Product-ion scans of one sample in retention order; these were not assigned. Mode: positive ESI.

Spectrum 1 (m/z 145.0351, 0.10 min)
56.965|43
84.960|999
97.008|73
102.970|323
116.972|57
118.967|75
120.981|264
121.966|154
122.019|853
138.991|46

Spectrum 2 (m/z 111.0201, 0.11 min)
56.965|232
79.018|284
87.004|578
88.004|953
88.023|334
89.002|233
96.009|117
97.009|999
98.007|247
106.015|85

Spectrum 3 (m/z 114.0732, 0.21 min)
55.935|106
71.029|131
72.937|63
73.047|187
80.034|40
90.948|43
91.057|999
92.057|27
93.037|31
114.073|28

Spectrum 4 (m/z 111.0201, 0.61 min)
56.965|225
79.018|330
87.004|459
88.004|988
88.023|318
89.002|234
96.009|70
97.009|999
98.007|241
106.015|71

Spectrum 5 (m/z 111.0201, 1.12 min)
56.965|263
79.018|353
87.004|457
88.004|982
88.023|356
89.002|226
96.009|73
97.009|999
98.007|246
106.015|73

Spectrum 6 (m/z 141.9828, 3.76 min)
56.965|102
72.937|207
79.018|966
88.023|999
90.948|163
113.964|452
116.972|97
118.968|348
120.024|247
131.974|329

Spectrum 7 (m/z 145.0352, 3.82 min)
62.929|73
84.960|686
97.008|98
100.112|38
102.970|239
116.972|40
118.967|52
120.981|184
121.966|365
122.019|999

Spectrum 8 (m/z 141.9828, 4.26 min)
56.965|94
70.013|84
72.937|139
79.018|882
88.023|999
90.948|107
113.964|292
118.967|276
120.024|141
131.974|192

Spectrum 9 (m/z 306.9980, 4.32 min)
197.875|70
220.906|224
237.909|222
240.964|67
252.928|769
255.881|882
268.959|999
269.959|84
273.891|160
283.876|253

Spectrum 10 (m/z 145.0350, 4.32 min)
62.929|82
81.014|47
84.960|570
90.020|71
97.008|82
102.970|202
118.967|50
120.981|153
121.966|508
122.019|999

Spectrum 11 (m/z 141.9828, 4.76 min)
56.965|115
70.013|89
72.937|65
79.018|967
88.023|999
97.028|76
113.964|133
118.967|208
120.024|67
131.974|94

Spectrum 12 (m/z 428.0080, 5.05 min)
214.085|312
245.103|228
305.032|999
306.034|47
307.013|36
318.040|82
332.020|261
334.035|111
346.035|266
350.029|82

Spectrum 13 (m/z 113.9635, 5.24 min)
55.935|173
71.029|999
72.937|346
80.034|333
90.001|263
90.948|266
91.001|219
91.057|185
99.006|268
100.006|214

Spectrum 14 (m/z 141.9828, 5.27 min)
56.965|100
70.013|78
72.937|54
79.018|922
88.023|999
97.028|75
113.964|113
116.972|53
118.967|196
131.974|62

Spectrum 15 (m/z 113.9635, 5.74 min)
55.935|172
71.029|999
72.937|383
80.034|377
83.060|148
90.001|230
90.948|246
91.001|313
99.006|299
100.006|189

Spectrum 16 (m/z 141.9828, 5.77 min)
56.965|118
70.013|95
72.937|62
79.018|985
88.023|999
90.948|47
97.028|82
113.964|99
118.967|170
131.974|81

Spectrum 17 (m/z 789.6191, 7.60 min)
86.096|102
125.000|63
184.073|999
185.077|121

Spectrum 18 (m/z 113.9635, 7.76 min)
71.029|999
72.937|79
80.035|383
83.060|120
90.001|134
91.001|192
91.057|60
95.060|116
99.006|156
100.006|123

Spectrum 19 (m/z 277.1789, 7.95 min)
55.935|134
169.933|83
183.912|95
201.923|129
203.939|96
213.923|999
231.933|327
235.169|304
236.939|186
277.180|344

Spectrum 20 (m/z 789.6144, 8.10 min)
60.081|28
86.096|113
125.000|52
184.073|999
185.077|116

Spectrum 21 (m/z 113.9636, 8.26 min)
71.029|999
72.937|64
80.035|392
83.061|206
90.001|196
91.001|194
91.057|71
95.060|93
99.006|159
100.006|106

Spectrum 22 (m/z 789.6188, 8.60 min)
60.081|21
86.096|104
125.000|50
184.073|999
185.077|100

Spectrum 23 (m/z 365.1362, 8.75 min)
90.977|142
121.082|60
204.954|57
229.914|55
314.025|62
330.776|64
365.137|999

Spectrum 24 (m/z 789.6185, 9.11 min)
60.081|20
86.096|105
125.000|48
184.073|999
185.077|112

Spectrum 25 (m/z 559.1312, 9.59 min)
73.047|41
91.057|189
93.054|35
225.062|37
287.009|31
314.125|25
359.067|119
368.297|28
409.690|25
559.131|999

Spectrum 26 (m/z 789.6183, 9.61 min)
60.081|22
86.096|108
125.000|51
184.073|999
185.077|111

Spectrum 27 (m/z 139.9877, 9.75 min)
57.935|100
59.061|36
74.097|999
98.071|111
99.055|33
99.092|44
114.089|114
116.972|744
122.071|65
139.988|97

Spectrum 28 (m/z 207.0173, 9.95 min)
83.060|107
84.960|109
115.964|999
116.972|91
124.087|132
133.975|538
148.087|164
165.114|361
166.097|99
184.002|171

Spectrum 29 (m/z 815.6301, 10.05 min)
60.081|21
86.096|108
125.000|53
184.073|999
185.077|123
186.078|22

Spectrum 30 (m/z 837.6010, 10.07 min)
86.096|852
87.100|78
95.086|44
146.982|999
184.073|360
652.600|42
653.606|530
654.617|247
777.599|260
778.609|157

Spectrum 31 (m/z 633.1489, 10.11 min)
91.057|323
93.054|65
225.063|39
287.010|46
288.005|41
289.005|40
301.061|52
357.067|114
358.068|122
633.150|999

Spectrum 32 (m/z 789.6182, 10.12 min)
60.081|24
86.096|105
125.000|49
184.073|999
185.077|101

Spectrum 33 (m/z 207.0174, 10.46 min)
83.060|164
115.964|358
124.087|241
133.975|217
148.087|165
149.070|60
165.114|999
166.098|257
184.002|54
190.097|73

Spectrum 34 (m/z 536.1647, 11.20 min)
91.057|276
149.045|114
167.055|396
225.044|39
239.094|98
281.051|113
299.061|999
300.061|157
344.977|125
415.036|118

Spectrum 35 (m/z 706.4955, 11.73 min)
327.078|160
383.140|440
439.202|818
440.207|145
495.265|999
496.269|211
551.328|505
552.330|86
607.392|441
663.457|261

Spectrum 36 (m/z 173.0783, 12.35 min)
88.002|63
91.925|84
107.920|68
150.975|149
173.079|999

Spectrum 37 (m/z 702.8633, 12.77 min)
90.977|490
158.964|548
226.952|999
227.955|21
294.938|45
362.927|174
430.913|44

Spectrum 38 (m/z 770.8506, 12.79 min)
90.977|406
158.964|475
226.952|999
294.938|41
362.927|211
430.913|85

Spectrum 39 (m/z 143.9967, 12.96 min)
56.965|139
62.929|38
70.013|117
79.018|999
81.014|22
84.960|71
88.023|594
102.970|24
121.966|217
122.019|21

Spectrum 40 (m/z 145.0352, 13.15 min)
62.929|129
81.014|81
84.960|462
90.020|99
97.008|106
102.970|154
103.955|48
120.981|126
121.966|764
122.019|999

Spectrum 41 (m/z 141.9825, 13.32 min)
56.943|142
72.937|511
79.018|940
88.023|929
90.948|376
108.958|162
113.964|999
118.968|217
120.024|415
131.974|655

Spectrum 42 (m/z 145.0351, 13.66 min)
56.965|49
84.960|999
97.008|85
102.970|341
116.972|44
118.967|73
120.981|277
121.966|167
122.019|960
138.991|45

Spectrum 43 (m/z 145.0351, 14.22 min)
56.965|38
62.929|35
84.960|894
97.008|99
102.970|319
116.972|35
118.967|49
120.981|237
121.966|201
122.019|999

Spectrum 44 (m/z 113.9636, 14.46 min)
55.935|171
71.029|21
72.937|167
73.047|176
79.021|21
90.948|111
91.057|999
93.037|25
108.958|44
113.964|23

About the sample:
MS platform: Q Exactive
Method: Luna 1.6 um C18 PS
Run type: blank
Data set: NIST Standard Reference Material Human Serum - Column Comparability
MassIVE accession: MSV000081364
